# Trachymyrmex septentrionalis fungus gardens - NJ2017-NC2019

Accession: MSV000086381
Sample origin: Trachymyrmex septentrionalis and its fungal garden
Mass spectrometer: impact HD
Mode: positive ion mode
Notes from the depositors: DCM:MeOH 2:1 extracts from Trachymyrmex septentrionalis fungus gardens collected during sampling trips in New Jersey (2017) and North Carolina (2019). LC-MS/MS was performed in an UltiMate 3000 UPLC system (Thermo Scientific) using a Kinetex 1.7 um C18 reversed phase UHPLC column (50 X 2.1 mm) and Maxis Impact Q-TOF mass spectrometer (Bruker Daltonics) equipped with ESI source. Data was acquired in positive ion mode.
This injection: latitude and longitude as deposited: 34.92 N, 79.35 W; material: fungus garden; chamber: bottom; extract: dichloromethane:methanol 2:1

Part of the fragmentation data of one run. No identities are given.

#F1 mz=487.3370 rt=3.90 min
BIG PEAKS | 133.0771	145.0787	147.0942	171.0962	173.1123	187.1285	484.3384	485.2855	485.3244	487.3365
MID-SIZE PEAKS | 107.0578	119.0598	121.0756	135.0932	159.0953	175.1284	201.1466	205.1410

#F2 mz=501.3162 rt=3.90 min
BIG PEAKS | 190.0313	501.3174
MID-SIZE PEAKS | 133.0777	162.0338	173.1128	187.1293	191.0344	467.3117	483.3061	499.2999
SMALL PEAKS | 107.0585	121.0748	135.0928	144.0222	145.0780	171.0963	175.1286	485.3221

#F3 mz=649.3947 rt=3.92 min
BIG PEAKS | 485.3228	487.3386
MID-SIZE PEAKS | 451.3164	467.3119	469.3281	486.3259	488.3417	647.3759
SMALL PEAKS | 189.1447	215.1271	233.1388	251.1509	421.3073	439.3158	452.3199	468.3163	470.3282	489.3442

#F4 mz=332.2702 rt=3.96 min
BIG PEAKS | 203.0889
MID-SIZE PEAKS | 145.0406	159.0589	171.0604	188.0640	204.0919	215.0897	267.1613	313.1694
SMALL PEAKS | 157.0791	161.0743	171.0964	172.0657	211.0940	229.1076	239.1289	285.1704	296.2461

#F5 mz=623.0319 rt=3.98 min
BIG PEAKS | 540.0038	623.0312
MID-SIZE PEAKS | 393.9636	413.9724	415.9671	455.9822	475.9899	477.9854	558.0140
SMALL PEAKS | 269.9237	289.9316	290.9163	331.9449	351.9509	457.9803	541.0079

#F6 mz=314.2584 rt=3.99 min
BIG PEAKS | 159.0589
MID-SIZE PEAKS | 105.0416	131.0616	145.0422	160.0621	185.0773	197.0799	211.0941	252.1369
SMALL PEAKS | 119.0585	147.0586	147.0956	149.0741	157.0807	183.0971	195.0971	251.1638	269.1772

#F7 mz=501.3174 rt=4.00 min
BIG PEAKS | 501.3179
MID-SIZE PEAKS | 135.0925	147.0936	159.0959	161.1106	173.1127	175.1281	187.1288	189.1449	190.0312	455.3111	499.3004
SMALL PEAKS | 121.0755	133.0769	219.1218	235.1543	437.2984	467.3118

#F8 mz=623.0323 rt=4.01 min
BIG PEAKS | 540.0045	623.0314
MID-SIZE PEAKS | 331.9440	393.9643	413.9695	415.9669	455.9828	475.9910	477.9851	541.0058	558.0154
SMALL PEAKS | 289.9315	333.9405	351.9525	373.9548	457.9797	478.9888

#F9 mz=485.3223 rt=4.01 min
BIG PEAKS | 119.0594	121.0757	133.0769	135.0926	145.0785	147.0937	157.0792	159.0952	161.1112	171.0962	173.1118	175.1281	185.1134	187.1294	189.1443	191.1608	201.1456	231.1223

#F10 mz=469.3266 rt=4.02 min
BIG PEAKS | 107.0578	119.0602	133.0768	145.0777	147.0945	159.0955	161.1115
MID-SIZE PEAKS | 109.0743	121.0754	135.0923	157.0802	173.1124	175.1277	185.1138	187.1285	189.1445	201.1460	413.3026

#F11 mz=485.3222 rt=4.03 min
BIG PEAKS | 107.0591	121.0754	133.0769	135.0927	145.0785	147.0940	159.0951	161.1104	173.1124	175.1282	185.1135	187.1291	189.1448	191.1615	201.1461	231.1232	483.2715	483.2996

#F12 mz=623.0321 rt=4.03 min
BIG PEAKS | 540.0042	623.0312
MID-SIZE PEAKS | 393.9641	413.9713	415.9669	455.9836	475.9900	477.9849	558.0143
SMALL PEAKS | 191.1606	203.1616	289.9316	331.9452	351.9507	457.9787	541.0047

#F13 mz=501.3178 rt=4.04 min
BIG PEAKS | 190.0311	501.3163
MID-SIZE PEAKS | 107.0582	121.0754	133.0777	135.0922	159.0953	161.1115	162.0340	173.1118	175.1269	185.1136	187.1297	189.1461	437.2995	455.3090	499.2613	499.3015

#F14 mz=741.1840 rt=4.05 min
BIG PEAKS | 147.0213
MID-SIZE PEAKS | 148.0247	287.0432
SMALL PEAKS | 119.0238	165.0341	288.0463

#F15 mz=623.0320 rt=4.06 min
BIG PEAKS | 540.0047	623.0313
MID-SIZE PEAKS | 331.9445	393.9639	413.9710	415.9657	455.9828	475.9905	477.9866	558.0149
SMALL PEAKS | 191.1617	289.9307	349.9560	351.9512	457.9792	478.9820	541.0070

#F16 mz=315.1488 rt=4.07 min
BIG PEAKS | 187.0562
MID-SIZE PEAKS | 199.0568	213.0736
SMALL PEAKS | 109.0736	119.0596	131.0610	133.0758	140.0825	145.0409	149.0727	157.0428	159.0589	171.0607	173.0389	188.0603	227.1266	269.1400	315.1479

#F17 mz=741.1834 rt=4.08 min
BIG PEAKS | 147.0211
MID-SIZE PEAKS | 148.0249	287.0429
SMALL PEAKS | 119.0231	165.0334	288.0472

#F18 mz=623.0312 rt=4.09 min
BIG PEAKS | 540.0043	623.0311
MID-SIZE PEAKS | 393.9639	413.9704	415.9677	455.9838	475.9894	477.9848	558.0143
SMALL PEAKS | 269.9236	289.9320	291.9271	331.9456	351.9535	353.9455	457.9786	541.0065

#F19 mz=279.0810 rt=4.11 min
BIG PEAKS | 201.0285	219.0404	279.0806
MID-SIZE PEAKS | 173.0310	202.0319
SMALL PEAKS | 171.0153	183.0155	220.0444

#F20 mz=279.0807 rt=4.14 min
BIG PEAKS | 201.0285	219.0402	279.0807
MID-SIZE PEAKS | 173.0311	202.0317
SMALL PEAKS | 154.0525	171.0145	183.0156	220.0443

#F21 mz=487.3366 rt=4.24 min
BIG PEAKS | 487.3394
MID-SIZE PEAKS | 107.0587	119.0600	121.0753	133.0766	135.0923	145.0774	147.0944	159.0952	161.1120	171.0962	173.1125	175.1284	187.1297	189.1445	469.3290	485.2856	485.3210

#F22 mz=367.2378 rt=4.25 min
BIG PEAKS | 365.1861	367.2379
MID-SIZE PEAKS | 95.0561	123.0536	147.0933	365.2266
SMALL PEAKS | 91.0252	93.0413	107.0591	109.0361	119.0596	131.0632	133.0823	137.0703	145.0788	146.0399	173.0759	329.1600

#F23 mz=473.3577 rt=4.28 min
BIG PEAKS | 189.1451	203.1614	205.1411
MID-SIZE PEAKS | 107.0583	119.0594	121.0754	133.0775	147.0942	161.1113	163.0906	175.1283	177.1438	187.1292	201.1459	206.1450	409.3405	470.3591	471.3516

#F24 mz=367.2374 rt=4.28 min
BIG PEAKS | 367.2381
MID-SIZE PEAKS | 365.1853
SMALL PEAKS | 79.0230	105.0416	107.0569	109.0731	119.0584	135.0561	135.0903	145.0804	147.0947	149.0732	151.0874	158.9774	167.0779	171.0970	195.0821	365.2234

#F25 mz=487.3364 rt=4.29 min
BIG PEAKS | 485.3208
MID-SIZE PEAKS | 95.0567	107.0583	109.0739	119.0595	133.0767	135.0932	145.0782	159.0948	173.1120	175.1274	187.1294	189.1454	199.1303	205.1416	233.1371	439.3143	487.3360

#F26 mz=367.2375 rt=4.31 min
BIG PEAKS | 367.2371
MID-SIZE PEAKS | 95.0571	107.0593	121.0751	145.0785	365.2250
SMALL PEAKS | 91.0249	105.0397	115.0290	123.0542	129.0437	137.0725	157.0749	165.0683	177.1101	184.0538	195.0958	365.1855

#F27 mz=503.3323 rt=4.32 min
BIG PEAKS | 190.0311
MID-SIZE PEAKS | 119.0592	133.0776	145.0786	147.0936	159.0950	162.0337	175.1280	187.1290	189.1453	191.0352	249.1348	267.1450	439.3163	457.3278	485.3223	501.3170	503.3275

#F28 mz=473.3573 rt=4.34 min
BIG PEAKS | 105.0058	107.0585	109.0741	119.0594	121.0759	133.0763	135.0917	145.0770	146.0376	147.0952	159.0949	173.1124	175.1280	187.1289	189.1451	201.1460	205.1413	471.3396

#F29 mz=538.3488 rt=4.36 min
BIG PEAKS | 184.0542
MID-SIZE PEAKS | 104.0788	520.3369
SMALL PEAKS | 86.0662	124.9746	185.0573	502.3292	521.3395

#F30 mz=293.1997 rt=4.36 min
BIG PEAKS | 93.0406	95.0194	107.0214	107.0581	145.0779	151.0893	163.0899
MID-SIZE PEAKS | 79.0229	81.0391	91.0240	95.0562	105.0416	117.0431	119.0600	131.0614	133.0775	149.0743	177.1066

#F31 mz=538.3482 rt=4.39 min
BIG PEAKS | 184.0544
MID-SIZE PEAKS | 104.0792	520.3365
SMALL PEAKS | 86.0657	124.9749	185.0573	502.3277	521.3411

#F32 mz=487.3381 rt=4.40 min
BIG PEAKS | 133.0766	145.0786	147.0941	159.0952	173.1118	175.1285	187.1298	189.1438	201.1463	423.3207	441.3304	485.3220	487.3370
MID-SIZE PEAKS | 107.0583	121.0752	135.0919	161.1111	467.3102

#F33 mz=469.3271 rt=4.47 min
BIG PEAKS | 121.0751	135.0931	147.0940	161.1118	173.1119	187.1285	189.1453	191.1601	203.1613	469.3269
MID-SIZE PEAKS | 133.0771	149.1099	159.0953	175.1279	201.1461	205.1412	219.1211	233.1394

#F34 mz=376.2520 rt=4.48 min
BIG PEAKS | 376.2528
MID-SIZE PEAKS | 209.1114	218.1121	275.1635	292.1902	293.1759	302.1756
SMALL PEAKS | 109.0369	126.0328	145.0789	208.1275	210.1112	219.0967	274.1771	276.1648	294.1768	303.1788	358.2437

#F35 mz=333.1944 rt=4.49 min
BIG PEAKS | 333.1935
MID-SIZE PEAKS | 93.0398	119.0598	121.0774	123.0896	133.0772	147.0933	161.1126	207.0822	331.1766
SMALL PEAKS | 95.0553	131.0591	163.0939	177.1046	185.1121	187.0883	203.0896	216.1044

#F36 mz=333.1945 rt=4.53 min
BIG PEAKS | 333.1940
MID-SIZE PEAKS | 91.0260	109.0733	131.0627	133.0777	331.1774
SMALL PEAKS | 81.0397	93.0411	95.0577	107.0568	119.0609	135.0566	145.0779	147.0946	159.0457	159.0951	161.0748	179.1230

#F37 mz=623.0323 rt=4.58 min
BIG PEAKS | 540.0038	623.0308
MID-SIZE PEAKS | 331.9446	393.9641	413.9713	455.9826	475.9900	477.9854	541.0062	558.0147
SMALL PEAKS | 269.9234	289.9305	351.9503	395.9589	415.9663	457.9797

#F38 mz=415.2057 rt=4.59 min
BIG PEAKS | 119.0594
MID-SIZE PEAKS | 120.0632	135.0564
SMALL PEAKS | 91.0250	105.0422	107.0578	117.0435	121.0731	131.0596	133.0398	133.0768	144.0411	159.0952	162.0532

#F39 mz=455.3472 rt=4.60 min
BIG PEAKS | 189.1447	191.1607	201.1460
MID-SIZE PEAKS | 107.0580	119.0593	121.0751	133.0767	135.0928	145.0777	147.0942	159.0954	161.1116	163.1267	175.1279	187.1289	203.1613	205.1408	219.1572

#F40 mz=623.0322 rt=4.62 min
BIG PEAKS | 540.0043	623.0314
MID-SIZE PEAKS | 393.9648	413.9695	415.9660	455.9831	475.9895	477.9863	541.0063	558.0165
SMALL PEAKS | 289.9315	331.9438	351.9510	457.9780

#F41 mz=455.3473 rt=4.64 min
BIG PEAKS | 119.0593	133.0766	189.1451	191.1608	201.1459
MID-SIZE PEAKS | 95.0567	107.0577	121.0756	135.0923	145.0782	147.0933	159.0955	161.1115	173.1124	175.1284	187.1297	203.1617	219.1569

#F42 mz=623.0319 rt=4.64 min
BIG PEAKS | 540.0045	623.0322
MID-SIZE PEAKS | 393.9631	413.9710	415.9661	455.9840	475.9908	477.9861	558.0154
SMALL PEAKS | 289.9316	329.9496	331.9440	351.9520	457.9805	541.0059

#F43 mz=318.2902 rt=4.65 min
BIG PEAKS | 282.2670
MID-SIZE PEAKS | 252.2543	254.2707	264.2555	270.2659	283.2708	300.2779	318.2889
SMALL PEAKS | 60.0103	79.0224	81.0388	83.0549	95.0571	97.0727	107.0578	109.0737	240.2547	265.2565

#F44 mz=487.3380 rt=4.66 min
BIG PEAKS | 485.3226
MID-SIZE PEAKS | 451.3161	467.3117	487.3345
SMALL PEAKS | 121.0754	133.0769	161.1107	173.1120	175.1283	187.1291	189.1450	201.1463	215.1258	405.3096	433.3050	452.3192	468.3144	469.3275

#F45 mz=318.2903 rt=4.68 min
BIG PEAKS | 282.2668
MID-SIZE PEAKS | 252.2531	254.2707	264.2559	270.2663	283.2707	300.2788	318.2910
SMALL PEAKS | 60.0113	81.0387	83.0551	95.0565	107.0584	109.0751	256.2517	265.2567	271.2705	301.2805

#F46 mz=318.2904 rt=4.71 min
BIG PEAKS | 282.2674
MID-SIZE PEAKS | 95.0564	252.2533	254.2711	264.2548	270.2664	283.2696	300.2787	318.2884
SMALL PEAKS | 60.0104	81.0385	83.0553	93.0409	107.0578	109.0741	240.2550	255.2743	265.2525

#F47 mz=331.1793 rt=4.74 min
BIG PEAKS | 81.0387	91.0252	105.0419	133.0771	331.1780
MID-SIZE PEAKS | 79.0226	81.0020	83.0545	93.0399	95.0554	107.0572	109.0734	119.0597	121.0750	147.0941	157.0812	277.2027	314.0680

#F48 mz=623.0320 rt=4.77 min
BIG PEAKS | 540.0037	623.0314
MID-SIZE PEAKS | 331.9434	393.9644	413.9709	415.9674	455.9807	475.9898	477.9859	541.0081	558.0146
SMALL PEAKS | 269.9254	289.9311	290.9166	351.9525	457.9780

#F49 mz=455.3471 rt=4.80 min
BIG PEAKS | 119.0594	133.0769	135.0926	147.0944	161.1114	189.1446	191.1601	201.1463	203.1617
MID-SIZE PEAKS | 95.0560	107.0580	109.0736	121.0754	145.0784	159.0955	173.1129	175.1276	187.1288

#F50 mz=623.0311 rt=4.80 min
BIG PEAKS | 540.0046	623.0309
MID-SIZE PEAKS | 331.9447	393.9642	413.9697	415.9675	455.9821	475.9903	477.9853	558.0146
SMALL PEAKS | 289.9323	351.9513	395.9575	457.9807	541.0074

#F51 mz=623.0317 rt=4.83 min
BIG PEAKS | 540.0043	623.0314
MID-SIZE PEAKS | 393.9644	413.9725	415.9671	455.9825	475.9902	477.9849	541.0060	558.0161
SMALL PEAKS | 287.9359	289.9305	290.9148	331.9447	351.9517	353.9474	395.9609	457.9795

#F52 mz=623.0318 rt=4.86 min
BIG PEAKS | 540.0040	623.0328
MID-SIZE PEAKS | 393.9642	413.9705	415.9668	455.9833	475.9910	477.9858	541.0065	558.0156
SMALL PEAKS | 289.9301	290.9143	331.9442	351.9519	353.9489	457.9802

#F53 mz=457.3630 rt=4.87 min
BIG PEAKS | 163.1268	189.1450	191.1608	203.1616	411.3561
MID-SIZE PEAKS | 95.0562	107.0580	109.0742	119.0596	121.0754	135.0926	147.0941	149.1100	161.1113	175.1282	177.1436	231.1954	412.3608

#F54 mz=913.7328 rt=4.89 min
BIG PEAKS | 191.1606	411.3567	439.3521
MID-SIZE PEAKS | 163.1272	192.1642	203.1622	205.1782	249.1707	393.3458	412.3594	440.3553	457.3628
SMALL PEAKS | 189.1451	217.1797	231.1967	235.1544	247.1546	250.1738

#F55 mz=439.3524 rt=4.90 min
BIG PEAKS | 191.1607	203.1618
MID-SIZE PEAKS | 95.0562	107.0582	109.0741	119.0595	121.0753	133.0770	135.0927	147.0940	149.1102	161.1110	163.1267	189.1450	204.1653	205.1773	249.1702
SMALL PEAKS | 192.1644

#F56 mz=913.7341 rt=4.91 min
BIG PEAKS | 191.1607	411.3564	439.3518
MID-SIZE PEAKS | 163.1268	192.1645	203.1619	205.1776	249.1706	393.3457	412.3599	440.3553	457.3626
SMALL PEAKS | 189.1448	217.1789	231.1945	235.1538	247.1550	250.1747

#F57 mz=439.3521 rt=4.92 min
BIG PEAKS | 191.1606	203.1619
MID-SIZE PEAKS | 95.0563	107.0579	109.0739	119.0595	121.0754	133.0768	135.0926	147.0941	149.1100	161.1113	163.1271	189.1450	204.1654	205.1773	249.1709
SMALL PEAKS | 192.1643

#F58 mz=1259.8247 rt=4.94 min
BIG PEAKS | 641.4036
MID-SIZE PEAKS | 639.2452	642.4061
SMALL PEAKS | 411.3542	625.2430	626.2346	627.2341	640.2514	641.2328	641.2522	643.4121	644.4143

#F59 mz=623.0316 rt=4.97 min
BIG PEAKS | 540.0036	623.0322
MID-SIZE PEAKS | 393.9628	413.9713	415.9666	455.9831	475.9905	477.9861	541.0072	558.0152	565.2427
SMALL PEAKS | 269.9225	289.9325	331.9434	351.9511	353.9478	457.9786	610.2419

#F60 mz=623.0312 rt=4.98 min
BIG PEAKS | 540.0047	623.0319
MID-SIZE PEAKS | 331.9451	393.9644	413.9717	415.9667	455.9833	475.9895	477.9859	541.0059	558.0160
SMALL PEAKS | 287.9356	289.9315	291.9265	351.9509	353.9454	565.2444	610.2435
